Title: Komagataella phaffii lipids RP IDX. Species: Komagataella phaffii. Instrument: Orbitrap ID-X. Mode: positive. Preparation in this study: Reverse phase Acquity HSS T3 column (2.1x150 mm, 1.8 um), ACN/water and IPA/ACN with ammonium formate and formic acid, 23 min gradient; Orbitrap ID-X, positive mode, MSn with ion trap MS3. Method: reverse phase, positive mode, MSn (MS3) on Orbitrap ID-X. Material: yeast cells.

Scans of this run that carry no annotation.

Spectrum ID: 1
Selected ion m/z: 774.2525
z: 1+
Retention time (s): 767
#mz	intensity
149.0610	101
221.2140	54
223.1000	119
281.0130	83
284.9930	253
297.1420	61
298.9620	149
341.1320	106
355.0590	1000
358.9930	298
371.0800	461
371.6960	51
429.1630	268
445.0221	106
END

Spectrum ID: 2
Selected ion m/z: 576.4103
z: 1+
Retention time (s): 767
#mz	intensity
87.0060	96
88.9730	120
133.1220	419
145.1910	78
202.8460	119
237.2100	69
277.1180	157
304.9700	488
371.4600	73
395.4040	123
447.3521	244
522.5610	71
559.3180	1000
559.8460	144
END

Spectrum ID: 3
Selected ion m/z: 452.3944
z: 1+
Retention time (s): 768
#mz	intensity
85.0880	99
133.0681	298
145.0811	114
151.1911	208
227.2310	112
239.1350	1000
240.1910	122
270.7080	119
271.0680	64
317.0030	175
317.6930	57
319.3030	57
331.2861	87
435.2230	147
END

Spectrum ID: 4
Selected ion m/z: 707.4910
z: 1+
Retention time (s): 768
#mz	intensity
312.2020	278
424.1640	187
430.9160	226
504.8800	147
512.0910	165
551.1820	223
551.5001	250
551.8010	177
555.5390	280
607.4191	1000
631.7400	177
639.7480	415
663.2140	174
663.6380	811
END

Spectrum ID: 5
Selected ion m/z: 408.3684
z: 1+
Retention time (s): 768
#mz	intensity
73.0201	151
107.1130	57
131.0590	141
132.8820	77
151.0510	197
183.0921	241
195.1070	1000
232.9860	66
273.0020	109
301.3101	72
363.1930	69
391.3930	228
END

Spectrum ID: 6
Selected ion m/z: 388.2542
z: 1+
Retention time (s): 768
#mz	intensity
89.0990	178
111.0300	271
129.0991	1000
133.0660	479
146.9170	392
177.0540	124
213.1021	91
257.1250	64
265.0911	96
287.2331	76
324.9490	54
343.3240	89
371.1781	599
END

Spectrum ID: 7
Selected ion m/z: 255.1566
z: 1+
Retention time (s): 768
#mz	intensity
72.9960	272
98.0190	204
103.0350	355
111.0360	184
121.0410	418
139.8991	493
152.0820	336
185.2130	261
186.8710	230
198.0050	227
220.2181	267
236.9841	1000
END

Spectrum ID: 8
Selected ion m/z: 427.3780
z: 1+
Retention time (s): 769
#mz	intensity
85.0780	700
110.9110	274
120.9920	358
129.1170	599
160.9290	92
185.1770	215
203.0990	1000
233.8760	83
240.2211	147
269.1560	122
395.1460	167
409.4940	195
END

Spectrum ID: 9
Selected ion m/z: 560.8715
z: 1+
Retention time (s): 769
#mz	intensity
209.0500	72
220.9430	431
231.9400	138
288.9370	1000
291.8951	118
295.2060	74
323.0920	78
356.7930	111
396.0750	70
421.2861	104
463.4221	161
500.4960	65
508.6680	75
543.3730	316
END

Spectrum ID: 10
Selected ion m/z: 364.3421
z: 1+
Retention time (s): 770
#mz	intensity
72.9990	512
88.9611	161
90.9970	373
103.0190	115
107.1080	124
151.0710	1000
178.8570	167
195.1910	124
255.1821	120
273.0280	91
329.0380	175
346.1890	162
347.2101	200
347.9850	111
END

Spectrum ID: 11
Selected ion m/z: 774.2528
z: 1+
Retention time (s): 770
#mz	intensity
148.9740	45
223.0320	107
225.0300	45
281.0800	123
285.0120	232
297.0771	109
299.0331	184
341.0380	174
355.0521	1000
355.7801	53
358.9420	266
371.1260	604
429.0980	323
445.1570	209
END

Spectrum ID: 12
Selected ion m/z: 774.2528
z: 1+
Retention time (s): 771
#mz	intensity
250.9431	99
265.0421	57
266.9420	254
281.0811	363
297.0180	117
324.9781	125
341.0370	562
355.1340	812
371.0910	1000
429.1060	555
445.1080	785
503.0970	134
519.1420	185
667.1920	92
END

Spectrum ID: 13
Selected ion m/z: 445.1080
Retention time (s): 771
#mz	intensity
73.0340	1000
91.0610	80
147.1400	207
148.9790	398
206.9880	77
209.0260	24
224.9270	213
281.0790	24
324.9190	333
341.0190	509
341.8891	30
359.0260	95
END

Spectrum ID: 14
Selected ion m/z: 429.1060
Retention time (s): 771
#mz	intensity
73.0301	1000
74.0650	34
91.0361	34
147.0470	228
149.0060	319
207.1810	53
225.0930	74
325.0580	429
326.0690	46
341.0351	430
341.7560	113
358.8460	46
END

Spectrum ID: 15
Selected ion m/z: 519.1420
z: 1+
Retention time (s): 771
#mz	intensity
72.9970	267
146.9250	108
148.9510	441
150.0120	49
220.9440	81
239.2100	31
281.0370	1000
282.1180	71
282.9770	42
298.9840	249
326.9141	207
344.2020	36
344.8761	156
417.0690	38
END

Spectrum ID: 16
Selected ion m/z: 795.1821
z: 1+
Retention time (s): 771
#mz	intensity
216.7520	567
259.9330	641
315.1761	355
325.0991	400
576.1620	1000
690.3890	570
END

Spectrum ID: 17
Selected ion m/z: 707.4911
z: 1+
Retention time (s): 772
#mz	intensity
218.8301	106
362.1100	127
430.9050	192
495.2260	264
496.0490	167
551.2340	373
552.6080	122
607.0520	206
609.0170	152
639.6110	912
662.9890	150
663.5001	1000
664.5001	447
689.4271	142
END

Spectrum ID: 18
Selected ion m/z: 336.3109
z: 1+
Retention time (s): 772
#mz	intensity
59.9950	56
88.9510	349
90.9830	53
106.9030	81
151.0201	1000
158.9931	136
171.1970	43
195.9430	47
219.8431	28
283.2140	93
295.9770	47
301.3320	173
319.3100	107
END

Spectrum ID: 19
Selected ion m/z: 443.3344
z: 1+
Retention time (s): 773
#mz	intensity
85.1081	56
101.0211	64
128.9461	100
133.0970	163
203.0320	151
209.2530	67
269.1541	54
277.3430	94
286.9300	55
287.7980	71
315.1310	1000
409.0160	53
427.0910	247
427.4010	309
END

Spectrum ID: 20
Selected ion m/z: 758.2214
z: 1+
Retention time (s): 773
#mz	intensity
248.9861	115
265.0510	167
281.0530	1000
340.7670	111
341.0880	211
355.0690	199
414.9470	119
429.0940	483
503.2140	435
589.9220	87
603.6190	93
689.6821	89
690.7830	84
709.2881	110
END

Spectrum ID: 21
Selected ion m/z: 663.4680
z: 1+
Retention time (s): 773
#mz	intensity
327.1160	28
383.1950	109
439.2640	548
440.2860	32
495.3110	1000
496.2340	29
551.4090	93
END

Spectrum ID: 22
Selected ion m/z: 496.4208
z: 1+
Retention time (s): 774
#mz	intensity
89.1131	282
104.9420	155
133.0180	457
165.0070	118
166.0590	71
177.0190	88
194.9750	81
239.2520	69
257.2861	155
271.1340	108
283.1140	1000
360.7550	104
372.3880	54
375.2030	57
END

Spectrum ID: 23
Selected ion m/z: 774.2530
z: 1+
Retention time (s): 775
#mz	intensity
147.0080	62
184.0800	253
221.0000	104
281.0030	184
284.7820	102
285.1460	108
297.0401	82
340.8840	58
355.1220	1000
358.8161	92
368.0690	80
371.0810	580
429.1800	57
445.1610	199
END

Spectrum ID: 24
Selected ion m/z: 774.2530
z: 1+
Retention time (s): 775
#mz	intensity
250.8851	194
266.8550	239
267.1850	175
281.0560	468
296.9420	153
341.0061	608
355.0480	964
371.1340	1000
429.1450	731
445.1560	984
503.0660	214
519.1370	236
593.2480	151
667.2460	328
END

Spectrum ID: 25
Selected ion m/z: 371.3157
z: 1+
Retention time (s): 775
#mz	intensity
71.0790	163
83.0390	44
98.9470	25
101.0350	278
110.9640	417
129.0361	1000
147.0501	357
147.9950	40
201.1680	32
218.9990	25
259.1431	88
284.8900	39
354.7980	48
371.3140	250
END

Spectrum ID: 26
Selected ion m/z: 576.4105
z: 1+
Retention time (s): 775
#mz	intensity
132.9900	666
176.9430	308
195.2450	671
208.9140	328
276.2740	333
277.2940	774
289.0720	207
304.6660	398
321.1690	843
403.4841	252
447.1950	416
531.3330	292
557.8300	223
559.3980	1000
END

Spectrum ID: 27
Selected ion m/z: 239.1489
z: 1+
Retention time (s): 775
#mz	intensity
87.0010	89
88.9970	1000
111.1440	62
133.0250	360
139.0150	75
140.8450	55
143.0060	76
150.9370	190
154.9430	111
181.2140	64
197.1500	61
221.1420	254
END

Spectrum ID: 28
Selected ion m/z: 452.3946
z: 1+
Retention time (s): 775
#mz	intensity
89.1110	459
105.0630	118
132.9830	274
154.9410	71
165.0880	51
187.0921	69
197.0201	80
227.1011	302
239.1380	1000
301.3310	86
306.9810	56
316.7681	161
407.2090	86
435.4290	214
END

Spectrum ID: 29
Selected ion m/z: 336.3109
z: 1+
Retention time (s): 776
#mz	intensity
70.9701	32
85.0600	55
89.0120	196
90.8800	35
93.0150	33
101.0350	29
133.0500	63
151.0590	1000
151.8630	49
186.9800	43
217.0790	47
292.1060	72
295.2600	51
END

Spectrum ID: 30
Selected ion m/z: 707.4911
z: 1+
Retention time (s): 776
#mz	intensity
362.8690	318
373.0980	407
495.1320	475
496.0700	820
502.3870	388
551.0961	1000
551.4870	844
575.8690	314
607.0470	296
607.5860	669
608.6310	223
639.4060	721
639.9330	425
663.3351	931
END

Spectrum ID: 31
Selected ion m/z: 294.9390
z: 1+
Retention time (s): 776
#mz	intensity
59.0170	21
71.0331	26
91.0041	1000
155.8800	23
158.9211	466
171.9690	40
193.1360	30
199.8030	34
226.9480	139
278.1141	48
END

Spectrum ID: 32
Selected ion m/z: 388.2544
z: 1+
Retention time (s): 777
#mz	intensity
89.0270	385
101.0190	130
111.0330	529
128.9431	1000
133.1120	247
147.0680	429
177.0530	130
205.9180	57
241.1540	61
319.9470	63
327.2831	139
328.8510	54
371.2440	432
371.9960	59
END

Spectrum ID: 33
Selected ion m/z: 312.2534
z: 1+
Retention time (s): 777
#mz	intensity
95.1100	128
107.8781	280
164.9490	72
183.1350	1000
235.1710	76
238.9700	55
244.0630	55
253.1190	48
END

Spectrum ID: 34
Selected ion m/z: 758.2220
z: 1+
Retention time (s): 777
#mz	intensity
248.9930	119
264.9311	91
267.0250	85
281.0380	1000
298.9820	82
340.8720	160
355.1170	153
414.9520	288
429.1500	314
503.1340	540
503.9101	96
578.1200	80
603.4320	169
741.5270	285
END

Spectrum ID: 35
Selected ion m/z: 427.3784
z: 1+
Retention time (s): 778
#mz	intensity
85.1150	213
96.9480	80
110.9800	333
129.1470	207
142.9950	82
176.1750	87
200.1980	103
203.1090	241
206.9761	83
269.1170	152
269.7990	104
392.4630	79
409.2950	101
427.3781	1000
END

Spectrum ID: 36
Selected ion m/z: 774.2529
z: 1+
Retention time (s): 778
#mz	intensity
248.8950	269
266.9370	332
280.9810	595
297.1210	278
341.0830	1000
355.0441	492
370.9890	950
371.2950	658
414.8130	285
429.0110	745
445.0170	732
445.4700	282
518.9740	269
705.9391	246
END

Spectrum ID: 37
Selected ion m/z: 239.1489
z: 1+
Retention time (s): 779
#mz	intensity
88.9700	1000
91.0210	86
97.0281	165
117.0840	99
118.9920	115
125.1130	95
133.0090	403
153.1470	99
155.9730	130
158.9300	93
177.0730	216
202.9930	81
212.1100	79
END

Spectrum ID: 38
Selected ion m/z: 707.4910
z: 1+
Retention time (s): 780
#mz	intensity
309.8151	242
371.3851	202
435.8990	169
495.5110	384
551.0480	265
552.4921	201
607.1990	458
607.5670	352
639.4230	1000
640.3721	311
663.0030	259
663.4780	491
663.9930	213
664.4300	508
END

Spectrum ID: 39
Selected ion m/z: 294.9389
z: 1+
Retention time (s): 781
#mz	intensity
90.9430	1000
109.1110	63
115.0030	53
129.0280	20
158.9460	548
171.0000	105
215.1010	37
223.2710	36
226.8910	155
241.1100	24
250.2930	44
259.2720	36
END

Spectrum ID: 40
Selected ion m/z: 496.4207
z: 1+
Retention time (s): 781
#mz	intensity
89.1201	516
133.0550	405
165.0680	135
177.0470	198
239.0830	57
271.1610	189
278.9611	61
283.0460	1000
349.1040	65
423.2610	68
451.7061	85
454.6890	76
479.4160	225
479.7280	58
END

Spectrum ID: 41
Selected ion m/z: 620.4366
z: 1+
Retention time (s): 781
#mz	intensity
89.0680	504
147.0970	193
227.0410	288
233.2280	357
274.8820	169
277.2360	784
282.8560	401
288.9490	190
349.0010	321
368.9001	228
491.3080	247
560.1240	449
560.7621	284
603.5160	1000
END

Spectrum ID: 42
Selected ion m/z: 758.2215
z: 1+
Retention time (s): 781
#mz	intensity
158.9140	150
183.9761	434
226.9600	193
239.2650	125
281.0610	136
298.9780	1000
326.8970	127
340.9450	196
355.9230	121
414.9930	282
415.4200	127
428.9651	290
503.1141	363
603.4610	162
END

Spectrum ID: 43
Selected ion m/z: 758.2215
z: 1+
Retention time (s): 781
#mz	intensity
248.8200	76
266.8820	96
281.0620	1000
299.0410	80
325.0760	87
341.0620	362
355.0630	85
414.9281	156
429.0680	324
429.4840	127
503.0981	513
621.6921	144
689.7831	107
740.9540	92
END

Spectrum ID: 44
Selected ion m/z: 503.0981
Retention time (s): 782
#mz	intensity
88.9770	91
147.0040	458
148.9731	354
264.9550	55
281.2210	1000
327.0321	191
341.0230	108
393.0890	117
462.1480	81
END

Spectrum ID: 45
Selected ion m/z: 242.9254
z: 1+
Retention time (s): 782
#mz	intensity
71.0020	64
106.9260	1000
121.0710	78
123.9950	83
140.9830	99
143.0951	112
145.0790	103
157.0311	102
177.8170	176
188.9960	58
226.0770	65
END

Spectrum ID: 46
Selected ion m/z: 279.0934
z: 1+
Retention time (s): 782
#mz	intensity
59.0010	43
90.8980	77
108.9130	95
148.9720	889
164.7940	162
167.0970	183
176.9980	53
195.0580	425
200.9900	228
218.9370	560
223.0440	582
251.0320	1000
261.2981	202
END

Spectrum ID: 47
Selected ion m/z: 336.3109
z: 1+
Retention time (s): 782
#mz	intensity
89.0370	283
107.0330	68
110.8990	45
116.1570	85
133.0340	104
151.0510	1000
179.0790	52
256.9440	67
268.9570	99
319.2050	151
END

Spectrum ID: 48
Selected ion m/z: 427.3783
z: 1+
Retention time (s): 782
#mz	intensity
103.1300	171
110.9671	508
128.9521	334
141.1550	242
185.0651	741
220.1450	174
269.2061	1000
273.2381	489
281.0820	239
288.7190	170
291.1430	282
302.0341	210
328.7370	284
346.8950	192
END

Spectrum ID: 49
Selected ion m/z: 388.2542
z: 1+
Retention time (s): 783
#mz	intensity
88.9410	415
100.9590	231
110.9900	493
129.0261	1000
133.1360	246
146.9270	970
213.0861	116
221.0870	103
252.8220	79
258.9140	144
259.3270	292
327.3810	69
370.3800	128
371.3100	788
END

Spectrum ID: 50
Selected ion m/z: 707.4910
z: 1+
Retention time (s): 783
#mz	intensity
177.0120	220
371.2411	113
436.4220	95
465.0940	117
474.5480	94
495.2770	225
503.5160	145
550.2170	104
551.2450	240
607.6570	316
608.5601	117
663.5160	1000
664.5070	110
665.4220	183
END

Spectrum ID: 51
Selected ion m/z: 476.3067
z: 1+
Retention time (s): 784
#mz	intensity
89.0060	308
131.0940	57
133.1401	255
149.1000	104
176.8961	181
269.9920	128
314.2780	104
315.0230	63
341.0311	87
371.2261	107
441.2300	57
459.2700	1000
459.8050	110
460.4840	122
END

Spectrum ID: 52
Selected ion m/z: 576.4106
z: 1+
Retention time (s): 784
#mz	intensity
87.0040	203
88.9750	648
107.9800	153
124.9180	121
133.1171	710
165.1130	161
260.1810	182
299.1390	181
304.0100	148
304.8210	618
407.1060	152
440.1610	129
559.2531	447
559.5960	1000
END

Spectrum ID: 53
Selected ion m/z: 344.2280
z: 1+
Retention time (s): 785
#mz	intensity
89.0570	683
91.0230	88
94.0580	113
116.0580	100
133.1240	1000
139.9400	181
177.0901	277
239.0831	206
240.9290	98
283.2310	125
285.2050	96
302.1910	188
326.9360	845
327.2500	924
END

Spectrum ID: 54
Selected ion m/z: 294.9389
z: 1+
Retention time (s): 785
#mz	intensity
58.9850	35
90.9540	1000
96.8970	46
111.9021	31
140.9390	27
149.0790	26
158.8670	488
172.0280	128
221.2310	51
226.9990	108
229.8120	24
249.0020	31
277.0640	50
278.0970	30
END

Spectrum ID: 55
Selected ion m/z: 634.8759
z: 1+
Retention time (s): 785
#mz	intensity
89.0761	88
105.0100	61
158.8960	97
201.1980	32
227.0130	1000
273.1620	44
285.1920	35
294.7940	65
295.2480	25
304.9791	46
336.3420	55
362.8780	164
430.9360	170
617.6340	30
END

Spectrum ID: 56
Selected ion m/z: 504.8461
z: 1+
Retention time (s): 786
#mz	intensity
87.0681	235
96.9070	129
133.0760	125
149.1040	176
164.8260	149
221.0761	212
232.8470	1000
242.8770	203
254.8161	330
300.9290	234
322.9920	577
369.1340	118
407.4891	281
486.4660	118
END

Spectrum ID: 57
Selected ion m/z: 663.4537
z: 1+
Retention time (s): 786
#mz	intensity
383.3060	23
439.1801	199
493.7830	21
495.2621	798
496.0830	26
551.3140	730
551.7490	68
552.2020	32
606.5330	28
607.1201	112
607.5130	1000
663.4450	650
END

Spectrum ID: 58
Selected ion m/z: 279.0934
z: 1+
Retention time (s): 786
#mz	intensity
56.9410	99
145.0321	60
148.8410	111
149.1460	420
164.9251	95
167.0471	162
179.0400	114
195.1200	75
201.0990	143
218.8870	260
220.8730	65
223.0560	1000
232.9960	132
251.1140	95
END

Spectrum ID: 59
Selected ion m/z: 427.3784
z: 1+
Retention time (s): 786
#mz	intensity
71.0371	578
89.0341	353
111.0701	320
147.0100	499
164.9140	437
181.9041	523
185.1841	1000
269.1570	789
315.2270	312
321.1330	227
324.2110	200
359.3250	210
392.3220	212
409.3330	224
END

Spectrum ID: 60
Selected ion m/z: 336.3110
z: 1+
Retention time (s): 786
#mz	intensity
70.9860	48
85.0550	70
88.9731	231
132.9140	107
134.9330	73
151.0950	1000
276.0850	64
318.1100	62
319.1140	104
END

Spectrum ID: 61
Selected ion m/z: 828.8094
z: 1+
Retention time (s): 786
#mz	intensity
157.0331	77
216.9850	115
226.8850	1000
307.7840	108
352.9011	234
396.2961	115
421.0440	117
430.7840	133
436.9320	173
488.8230	221
643.4890	72
692.8270	84
766.8290	89
818.6710	77
END

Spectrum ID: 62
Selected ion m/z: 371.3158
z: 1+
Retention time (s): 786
#mz	intensity
71.0970	150
73.0031	69
91.0790	21
101.1121	201
111.1210	621
129.0080	1000
133.1170	36
147.0550	273
227.1580	23
268.2300	35
355.0930	100
END

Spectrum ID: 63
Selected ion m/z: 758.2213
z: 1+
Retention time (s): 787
#mz	intensity
281.0160	1000
341.0331	401
415.0720	191
429.0660	667
430.7940	121
498.8490	213
503.1220	578
670.0901	158
720.0291	217
723.3780	131
730.4360	198
740.6180	115
741.0740	141
741.5760	130
END

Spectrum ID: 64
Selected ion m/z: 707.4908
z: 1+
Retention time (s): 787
#mz	intensity
330.8921	35
495.4080	42
551.7910	45
583.4540	38
606.3591	53
607.3810	522
608.3460	220
609.0700	50
630.4730	53
639.5920	54
663.4210	384
663.7980	80
664.3900	130
707.4990	1000
END

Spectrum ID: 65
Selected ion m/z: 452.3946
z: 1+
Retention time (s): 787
#mz	intensity
88.9860	178
132.9571	85
154.9750	68
157.1430	69
159.0380	120
163.0010	78
177.0270	211
197.2091	150
227.0510	190
235.1490	82
239.1010	1000
284.1550	92
316.9791	122
435.4751	119
END

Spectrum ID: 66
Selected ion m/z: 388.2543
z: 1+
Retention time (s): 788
#mz	intensity
71.0560	172
89.0620	346
101.0370	195
111.0151	333
129.0550	1000
133.0440	269
147.0740	605
258.9250	186
259.2320	198
327.3120	162
328.1180	95
336.1620	126
347.2220	101
371.1320	239
END

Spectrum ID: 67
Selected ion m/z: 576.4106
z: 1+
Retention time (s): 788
#mz	intensity
89.0580	224
132.9960	665
165.0450	399
176.9420	210
217.2210	126
218.7761	237
226.8380	296
277.2480	124
302.9090	227
304.0280	214
321.2700	188
356.6670	133
365.1530	263
559.5131	1000
END

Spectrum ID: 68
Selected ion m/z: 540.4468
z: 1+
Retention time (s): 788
#mz	intensity
89.1000	375
105.0520	160
133.0930	344
213.1510	107
223.1870	144
239.2971	84
269.0880	175
315.0970	248
327.1860	1000
336.7840	104
480.5810	94
505.2171	133
523.3140	407
524.1300	143
END

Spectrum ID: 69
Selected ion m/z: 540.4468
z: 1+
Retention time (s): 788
#mz	intensity
326.8190	29
327.2220	795
404.9970	49
406.2861	43
414.8390	31
419.2650	67
467.6720	25
471.8771	32
472.8000	107
505.0950	51
522.2520	41
522.5910	36
523.3931	1000
524.1901	32
END

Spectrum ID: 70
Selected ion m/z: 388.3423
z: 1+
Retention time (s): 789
#mz	intensity
71.8850	47
89.0420	383
110.9741	351
129.0771	802
133.0711	403
146.1761	122
147.0530	373
195.1090	119
210.9390	62
239.9340	66
243.2500	95
283.1580	96
371.1561	1000
388.3370	472
END

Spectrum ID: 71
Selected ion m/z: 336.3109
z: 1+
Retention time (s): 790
#mz	intensity
69.0400	80
89.0481	330
107.0340	53
138.8430	63
148.9240	60
151.0850	1000
159.0421	69
183.0890	53
205.0930	44
END

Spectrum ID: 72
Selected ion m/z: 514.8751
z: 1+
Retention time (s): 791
#mz	intensity
95.0050	74
142.9720	65
158.8270	121
174.8860	347
192.9970	64
226.9951	288
242.9001	1000
315.3221	157
329.1360	151
330.3100	175
378.7930	110
409.8580	69
446.9510	71
497.1060	75
END

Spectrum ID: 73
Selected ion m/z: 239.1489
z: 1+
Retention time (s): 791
#mz	intensity
89.0270	1000
91.1001	76
105.0000	182
119.0940	51
122.9870	77
133.0460	414
138.8770	67
150.9940	71
162.9360	73
177.0501	125
180.9030	39
194.2470	46
195.2101	140
221.1150	61
END

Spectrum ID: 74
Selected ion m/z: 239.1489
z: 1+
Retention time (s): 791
#mz	intensity
89.0400	397
90.9900	35
133.0461	1000
151.0271	119
156.8431	24
163.0800	33
167.1650	25
177.0770	245
179.1861	28
181.0060	22
195.1241	148
203.2330	26
221.0940	141
222.0281	127
END

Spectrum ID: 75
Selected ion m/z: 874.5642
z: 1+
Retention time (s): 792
#mz	intensity
94.0720	47
195.1020	85
212.0880	1000
212.9910	47
350.1630	40
469.7450	67
488.1290	71
640.5641	117
685.5600	78
END

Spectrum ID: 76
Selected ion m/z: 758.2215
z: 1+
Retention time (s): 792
#mz	intensity
249.0110	127
264.9250	111
266.9561	149
281.0280	1000
298.9360	120
324.9451	197
341.0060	222
355.2830	99
415.1211	87
429.0630	539
498.7850	88
503.0970	602
723.6250	91
741.1530	105
END

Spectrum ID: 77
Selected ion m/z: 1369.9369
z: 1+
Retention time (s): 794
#mz	intensity
475.1280	52
495.1820	105
495.8380	77
496.2570	50
523.1700	51
551.2810	493
607.4260	503
607.7830	210
608.3020	186
663.5780	1000
664.4400	132
707.3240	129
708.4660	272
861.5380	84
END

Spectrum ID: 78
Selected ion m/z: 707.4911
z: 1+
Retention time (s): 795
#mz	intensity
495.3400	178
496.0800	37
496.4090	27
551.3651	275
552.2991	71
554.4000	35
607.0240	23
607.4451	153
607.8340	36
613.3350	28
663.4750	440
664.0270	118
664.4810	92
707.4930	1000
END

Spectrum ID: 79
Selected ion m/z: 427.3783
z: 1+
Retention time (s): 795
#mz	intensity
69.0870	127
71.0670	285
110.9940	126
125.0321	362
129.0180	1000
146.8620	89
185.0200	145
203.1030	385
240.2210	142
246.1290	105
257.8920	143
269.0610	193
283.9370	96
368.2310	202
END

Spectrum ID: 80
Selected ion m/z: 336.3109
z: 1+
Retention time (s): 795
#mz	intensity
70.9890	107
132.8851	156
150.0000	47
151.0680	1000
199.9310	52
226.8470	106
279.2070	127
END

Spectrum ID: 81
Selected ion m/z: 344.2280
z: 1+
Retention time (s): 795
#mz	intensity
89.0020	461
91.0720	23
105.9930	24
133.0580	759
134.0390	24
151.0430	40
163.0900	35
224.8451	36
240.0430	87
241.0850	63
243.8870	29
257.9330	58
326.7940	32
327.2010	1000
END

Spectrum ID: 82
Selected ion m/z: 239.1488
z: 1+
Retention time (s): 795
#mz	intensity
88.1240	51
89.0490	1000
119.0240	105
133.0850	385
135.1240	89
163.0261	69
177.0301	101
193.1080	65
198.1611	154
203.1930	54
207.2290	77
221.1580	291
222.1290	53
END

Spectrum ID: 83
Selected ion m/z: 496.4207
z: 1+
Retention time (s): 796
#mz	intensity
85.0530	98
89.0930	401
133.1340	443
149.1120	65
177.1460	130
257.2910	126
271.2341	154
271.8321	57
283.2691	1000
283.9680	48
293.0600	88
415.3681	58
417.0820	75
479.5660	394
END

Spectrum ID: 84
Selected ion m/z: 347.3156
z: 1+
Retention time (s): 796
#mz	intensity
71.0901	1000
73.0730	300
80.9430	377
85.0100	272
89.1010	840
97.0291	211
103.1180	411
133.0750	249
164.8330	223
209.9481	286
210.8701	224
220.9511	308
233.0840	253
290.9260	196
END

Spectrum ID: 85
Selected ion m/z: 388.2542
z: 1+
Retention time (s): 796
#mz	intensity
89.0971	429
101.1050	177
111.0820	553
129.0160	1000
133.0670	328
140.8680	46
146.9840	829
177.0710	153
180.2330	99
259.2120	170
287.2820	87
370.3470	100
371.1910	469
END

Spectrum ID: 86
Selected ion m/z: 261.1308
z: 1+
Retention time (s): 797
#mz	intensity
57.0770	578
84.9980	691
135.9401	898
141.9930	1000
171.0490	347
192.9890	308
197.1011	434
203.0840	244
208.1780	474
244.1330	366
END

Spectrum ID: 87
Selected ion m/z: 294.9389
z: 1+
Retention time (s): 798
#mz	intensity
91.0250	1000
151.1000	27
151.9800	55
158.8690	919
159.1790	67
171.2150	70
172.1860	26
176.9250	40
190.8590	48
195.0350	37
209.0550	40
211.8130	49
226.9300	119
266.7330	51
END

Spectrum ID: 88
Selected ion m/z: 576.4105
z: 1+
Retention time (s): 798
#mz	intensity
89.0880	345
106.8560	189
120.9880	219
133.0571	930
147.0790	265
207.2610	253
232.9470	456
236.8961	209
242.8000	222
277.3111	418
304.8760	507
531.2570	172
559.3470	1000
559.8110	235
END

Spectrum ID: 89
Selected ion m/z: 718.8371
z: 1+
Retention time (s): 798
#mz	intensity
142.1520	76
158.9731	78
227.1380	340
242.9290	1000
310.8051	422
320.7620	84
328.0291	91
363.1080	69
368.8480	59
378.6870	374
447.0261	120
515.1530	102
582.8500	61
604.6100	176
END

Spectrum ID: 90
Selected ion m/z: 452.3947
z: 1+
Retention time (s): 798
#mz	intensity
71.0431	127
88.9710	163
89.9190	46
133.0840	350
145.9100	43
162.9601	155
177.2010	92
195.0570	42
239.0980	1000
255.0060	51
255.3200	83
328.6750	36
374.3580	35
435.4570	116
END

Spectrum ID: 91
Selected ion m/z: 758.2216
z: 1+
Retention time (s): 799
#mz	intensity
149.0841	269
166.8860	345
184.0930	1000
281.0880	559
298.7330	453
299.0380	486
301.2171	227
355.0630	463
359.0730	748
415.0720	284
429.0920	581
495.8340	188
503.0410	303
605.9330	201
END
